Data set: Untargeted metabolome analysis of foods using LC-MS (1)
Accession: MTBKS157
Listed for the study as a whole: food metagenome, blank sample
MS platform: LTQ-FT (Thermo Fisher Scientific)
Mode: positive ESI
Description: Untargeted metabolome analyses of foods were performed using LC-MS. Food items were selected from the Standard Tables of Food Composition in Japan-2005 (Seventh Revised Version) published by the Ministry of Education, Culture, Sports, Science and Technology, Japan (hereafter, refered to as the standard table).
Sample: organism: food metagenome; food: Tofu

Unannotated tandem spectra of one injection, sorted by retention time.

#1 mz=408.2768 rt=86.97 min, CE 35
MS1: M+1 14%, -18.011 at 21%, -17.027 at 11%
214.9816 72
242.0077 62
249.2073 79
257.1853 58
284.9905 38
333.4068 74
372.7279 75
380.3748 36
386.6839 56
390.9205 100

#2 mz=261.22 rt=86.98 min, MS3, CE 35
130.9763 3
135.1389 8
149.0774 10
152.9764 4
159.0344 3
173.2729 6
187.2014 5
217.3278 5
233.2029 5
243.2298 100

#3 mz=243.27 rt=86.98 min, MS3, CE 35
130.9982 19
133.0713 47
135.1391 24
145.1577 22
158.9940 59
161.2335 38
173.0522 69
187.0401 100
201.0883 50
215.2315 21

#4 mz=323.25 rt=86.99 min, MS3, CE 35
132.9891 8
157.0937 8
169.0320 24
183.0121 30
196.9661 15
245.1645 33
247.3701 25
287.2665 14
295.2288 18
305.2873 100

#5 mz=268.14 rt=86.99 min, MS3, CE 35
212.1195 100
252.2008 7

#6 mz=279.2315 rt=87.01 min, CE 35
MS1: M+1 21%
122.9352 17
137.0344 20
151.0280 19
165.1197 21
195.1425 23
204.9987 18
209.1360 30
223.0856 35
243.2594 73
261.1724 100

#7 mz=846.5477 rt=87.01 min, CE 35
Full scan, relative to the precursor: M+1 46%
415.2571 3
688.4405 47
690.2620 2
728.4725 72
730.2798 3
745.3748 3
746.4550 5
792.6130 9
810.5192 67
828.5636 100

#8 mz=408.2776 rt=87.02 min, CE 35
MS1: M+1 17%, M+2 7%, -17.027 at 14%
143.1670 30
149.0821 72
183.1648 55
341.3874 89
352.3932 33
363.9683 57
371.9881 54
376.3791 100
390.2622 51
390.9458 87

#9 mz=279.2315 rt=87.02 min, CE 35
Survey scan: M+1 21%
136.9832 10
151.9445 11
174.1827 12
177.9350 10
180.0230 12
209.1970 12
210.0035 28
224.0641 16
249.1510 42
262.2126 100

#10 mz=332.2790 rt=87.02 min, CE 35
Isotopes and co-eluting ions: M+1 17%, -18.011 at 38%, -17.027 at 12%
220.9555 24
233.2350 19
254.9055 25
256.0299 28
274.2696 18
279.1792 100
282.8877 92
284.2600 28
285.2701 21
297.0891 27

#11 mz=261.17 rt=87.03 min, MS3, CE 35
135.0332 10
147.0983 3
149.0873 7
160.9784 4
163.1307 12
173.1754 6
187.2121 8
205.1373 5
233.2734 5
243.2487 100

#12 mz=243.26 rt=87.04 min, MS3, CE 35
131.0805 34
145.0022 88
147.0268 57
159.1149 49
161.1393 41
163.1977 29
173.1146 100
187.2372 100
201.1619 54
215.2905 27

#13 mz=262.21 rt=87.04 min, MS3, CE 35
94.8758 3
121.0613 3
134.0693 4
164.2462 3
172.2905 4
206.1563 4
216.2972 3
220.1458 4
234.4120 11
244.2666 100

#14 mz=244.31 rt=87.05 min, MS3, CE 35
122.1124 30
146.0377 71
160.2210 49
162.0662 88
173.9606 45
187.0374 100
188.0719 50
190.1013 28
201.4191 48
216.3154 63

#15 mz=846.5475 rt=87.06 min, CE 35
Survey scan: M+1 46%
418.8923 2
586.2923 2
688.4622 28
706.5882 5
728.5670 58
745.4014 4
792.4891 6
810.4741 42
828.5115 100

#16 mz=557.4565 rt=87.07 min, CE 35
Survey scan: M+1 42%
369.3844 6
373.4284 6
409.3846 5
423.2913 7
473.4825 5
487.4406 10
493.5809 5
503.4261 17
521.4631 73
539.4260 100

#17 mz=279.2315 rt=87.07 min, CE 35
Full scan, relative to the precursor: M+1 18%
96.0750 17
165.9865 14
174.1691 13
177.8007 16
196.1408 14
210.2337 27
224.2043 17
244.2714 63
248.8895 24
262.2471 100

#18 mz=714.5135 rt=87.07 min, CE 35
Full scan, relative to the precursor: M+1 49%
340.3384 31
416.4642 47
481.2090 43
494.7985 74
641.4433 23
647.2936 28
677.7895 100
678.4649 31
695.5189 24
696.7961 75

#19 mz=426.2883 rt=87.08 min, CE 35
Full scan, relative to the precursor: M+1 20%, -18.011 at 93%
187.0685 21
229.0962 16
261.2931 23
263.2308 17
284.0486 15
339.3150 15
377.1400 25
398.0303 20
408.1728 100
409.2714 39

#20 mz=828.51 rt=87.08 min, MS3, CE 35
241.7709 4
470.3630 6
518.4463 6
559.6970 8
728.5599 9
758.3909 11
792.3350 7
808.8049 17
810.7004 100

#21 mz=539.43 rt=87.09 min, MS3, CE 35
214.9892 3
285.4267 5
371.4690 3
391.2968 4
405.1870 5
409.2825 3
429.7086 4
451.4041 4
503.2748 5
521.4671 100

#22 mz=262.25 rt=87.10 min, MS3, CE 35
131.1149 4
136.0365 6
149.2056 5
163.1742 7
164.4190 8
174.1010 11
187.2870 5
202.2038 4
204.3299 10
244.1699 100

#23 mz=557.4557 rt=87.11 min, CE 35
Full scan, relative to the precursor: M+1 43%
279.3243 10
325.2000 6
409.3491 7
419.3856 5
423.3615 6
451.3939 5
465.5221 4
503.4483 13
521.5599 84
539.4101 100

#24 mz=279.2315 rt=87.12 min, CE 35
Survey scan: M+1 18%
166.0981 15
180.1877 11
196.2099 22
210.0792 14
224.2607 28
244.2055 89
245.1741 18
249.1047 24
262.2552 100
263.2558 23

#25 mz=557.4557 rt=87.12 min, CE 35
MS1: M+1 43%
313.0765 8
423.3946 11
451.5207 9
473.4641 7
503.4550 14
504.5078 11
521.5477 79
522.5330 42
539.5735 100
540.6252 45

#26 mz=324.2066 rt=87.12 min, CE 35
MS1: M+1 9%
212.1395 2
268.1025 100

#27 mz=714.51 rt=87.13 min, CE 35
251.1666 48
336.3039 67
343.9872 98
441.8970 48
543.3558 73
546.2348 80
552.1426 60
618.7513 93
695.7143 84
696.7222 100

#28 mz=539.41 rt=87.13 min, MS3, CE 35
262.7442 7
265.3453 7
281.2361 4
303.3283 5
311.2412 6
327.2803 4
395.5645 12
469.1098 4
503.6318 13
521.5668 100

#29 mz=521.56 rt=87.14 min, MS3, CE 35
269.3932 12
379.2839 14
423.4087 17
433.1400 19
437.5638 25
439.5428 14
465.2564 30
479.3093 17
485.6943 15
503.5850 100

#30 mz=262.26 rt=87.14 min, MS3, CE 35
94.9768 6
120.9788 8
135.0580 14
136.1842 12
161.2884 5
187.9974 11
194.0586 6
216.0317 7
234.3398 14
244.2180 100

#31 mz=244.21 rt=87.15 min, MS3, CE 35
106.0886 28
135.0349 18
158.8485 42
160.4359 43
173.0828 37
174.1401 100
188.0286 56
201.2939 34
202.2849 31
215.8784 19

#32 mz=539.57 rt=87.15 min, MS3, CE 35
268.3804 7
409.6005 4
437.9714 7
440.4790 6
451.5981 5
469.5233 4
477.6240 3
503.5784 8
521.5858 100
522.5916 4

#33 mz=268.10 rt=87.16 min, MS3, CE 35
212.1469 100
252.2274 3

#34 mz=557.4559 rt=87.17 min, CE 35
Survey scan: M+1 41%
369.3839 3
383.4337 3
395.4443 3
409.4279 4
423.4433 4
451.4230 4
459.5032 3
503.4926 11
521.4781 77
539.4556 100

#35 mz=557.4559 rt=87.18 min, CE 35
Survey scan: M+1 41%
409.3894 10
415.4207 10
473.3464 9
487.5308 16
503.5717 17
504.5363 13
521.4686 74
522.6615 50
539.5551 100
540.4237 81

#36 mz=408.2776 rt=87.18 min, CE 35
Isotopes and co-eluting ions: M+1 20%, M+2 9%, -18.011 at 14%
122.8516 11
168.9916 10
185.1685 7
265.0611 16
337.3445 17
341.2090 11
343.1929 14
372.7540 26
390.3152 100
391.2223 51

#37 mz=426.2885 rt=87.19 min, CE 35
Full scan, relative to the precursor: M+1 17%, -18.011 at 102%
279.0166 7
281.1986 9
339.3776 8
353.1752 5
366.3409 12
382.6576 5
390.1906 9
390.9901 9
408.0255 100
409.0453 21

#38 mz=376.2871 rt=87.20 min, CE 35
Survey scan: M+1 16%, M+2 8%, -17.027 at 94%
291.2301 11
300.9266 10
304.8343 12
314.1133 20
327.1687 39
329.9521 18
335.3885 42
341.2492 100
348.0533 10
358.7866 57

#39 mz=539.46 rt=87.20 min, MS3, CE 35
383.5287 4
391.3666 4
395.5146 3
419.2796 4
433.3683 4
465.4691 2
503.5081 14
521.5488 100

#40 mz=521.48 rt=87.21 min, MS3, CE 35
267.2623 14
337.1705 11
349.4305 10
395.3773 15
409.7199 15
423.3621 14
425.4970 11
439.3438 10
451.4899 17
503.5318 100

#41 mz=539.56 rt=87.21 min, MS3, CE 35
198.7343 8
313.0647 7
395.3568 5
399.4071 7
405.8129 7
439.3652 4
440.5358 11
503.5483 25
521.5244 100
522.5106 52

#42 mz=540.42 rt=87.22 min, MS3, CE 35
281.2769 8
283.0457 9
295.1433 16
377.1404 7
408.5417 12
448.3597 6
465.6570 8
493.4116 17
503.5357 34
522.5300 100

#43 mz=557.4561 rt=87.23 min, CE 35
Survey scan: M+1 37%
415.4590 17
437.2536 8
451.4685 18
487.5025 11
503.4947 12
521.4445 100
522.4672 73
523.3292 11
539.4887 90
540.4225 86

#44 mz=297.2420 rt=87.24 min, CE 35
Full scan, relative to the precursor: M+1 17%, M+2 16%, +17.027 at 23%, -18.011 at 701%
154.8900 2
185.1464 3
197.1722 2
211.2040 3
225.1689 3
233.2547 3
239.2219 4
243.2149 6
279.2452 100

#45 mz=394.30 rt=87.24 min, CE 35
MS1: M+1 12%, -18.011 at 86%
306.1378 25
327.2673 33
335.3885 60
341.2442 100
343.2788 18
345.2426 15
353.2230 35
374.3766 22
376.3166 95
377.3441 85

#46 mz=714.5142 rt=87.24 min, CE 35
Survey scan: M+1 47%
345.2614 53
474.1415 45
626.7095 39
629.6407 46
635.9008 39
678.8275 30
691.4680 27
695.4987 60
696.1720 100
697.8625 46

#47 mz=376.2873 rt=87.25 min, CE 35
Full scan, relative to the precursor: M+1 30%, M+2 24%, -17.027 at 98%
209.1752 4
227.1530 5
253.2806 10
308.2783 7
309.1357 8
326.9228 15
335.2650 11
341.3242 100
358.6884 25
359.3567 4

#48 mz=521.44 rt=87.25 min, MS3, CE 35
152.1107 8
267.1781 10
283.3431 8
339.4287 9
393.3022 17
395.1895 9
409.3810 18
425.7134 11
493.6796 8
503.5756 100

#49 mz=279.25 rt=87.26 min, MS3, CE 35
97.1695 13
111.0631 10
121.1075 20
135.2614 23
147.1646 21
203.3178 22
221.3410 38
223.2957 12
243.2141 41
261.2785 100

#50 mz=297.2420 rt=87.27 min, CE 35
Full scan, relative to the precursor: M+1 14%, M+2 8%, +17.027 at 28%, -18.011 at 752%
182.9658 3
197.0844 5
211.1472 3
225.1300 4
233.1688 4
237.1557 7
239.1775 11
251.2927 3
261.1743 3
279.2536 100

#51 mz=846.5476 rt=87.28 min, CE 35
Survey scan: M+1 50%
434.1849 17
688.3911 66
689.3505 15
728.2730 62
746.5344 11
793.6240 25
810.3716 58
811.4349 100
828.3768 50
829.5956 96

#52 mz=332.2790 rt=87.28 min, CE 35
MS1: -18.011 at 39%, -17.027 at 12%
176.8534 33
195.0434 27
217.0025 42
227.1105 44
235.1044 36
279.0477 73
288.0758 45
296.9169 29
301.1725 27
314.2600 100

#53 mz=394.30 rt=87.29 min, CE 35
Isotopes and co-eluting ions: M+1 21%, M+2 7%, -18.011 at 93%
243.1348 18
252.1823 11
327.1531 21
336.0611 11
339.3096 12
341.2825 65
345.2653 19
352.8235 16
358.1938 10
376.2617 100

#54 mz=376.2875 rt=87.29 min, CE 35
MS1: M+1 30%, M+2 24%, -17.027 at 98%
191.1223 9
237.2342 10
247.0450 11
273.1657 15
322.1478 21
333.7752 12
335.3182 26
341.3095 100
358.1571 38
358.9456 94

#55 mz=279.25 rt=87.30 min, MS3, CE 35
96.9635 17
147.1632 14
169.1280 31
183.0583 19
203.1360 33
221.1382 37
233.1605 16
237.2680 16
243.3398 41
261.2543 100

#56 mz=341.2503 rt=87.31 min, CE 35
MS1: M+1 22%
135.1783 5
157.0998 2
211.0454 3
231.1978 3
247.2053 11
281.1081 2
299.2750 5
305.2842 3
313.2487 3
323.2751 100

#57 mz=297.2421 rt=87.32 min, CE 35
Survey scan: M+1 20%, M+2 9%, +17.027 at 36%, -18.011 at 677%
196.7951 4
211.0304 3
213.1293 2
221.1172 2
237.1862 2
239.1756 11
251.2907 3
257.2574 3
261.2300 6
279.1776 100

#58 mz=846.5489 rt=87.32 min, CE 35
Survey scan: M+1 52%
688.4399 76
689.4238 48
728.3649 59
729.4726 43
792.6263 11
793.5757 13
810.4759 85
811.5699 66
828.5353 93
829.5293 100

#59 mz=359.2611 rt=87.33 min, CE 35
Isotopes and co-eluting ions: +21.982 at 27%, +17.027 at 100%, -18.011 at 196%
133.0229 3
158.9731 3
186.8660 4
202.8335 5
251.2807 32
265.3187 10
290.9991 3
323.3143 3
331.2461 3
341.2092 100

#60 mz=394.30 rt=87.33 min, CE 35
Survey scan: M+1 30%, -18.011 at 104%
179.1869 24
266.2292 18
272.7715 43
313.1935 23
341.2552 38
348.3448 19
349.3044 16
358.4223 26
376.3726 100
377.1624 36
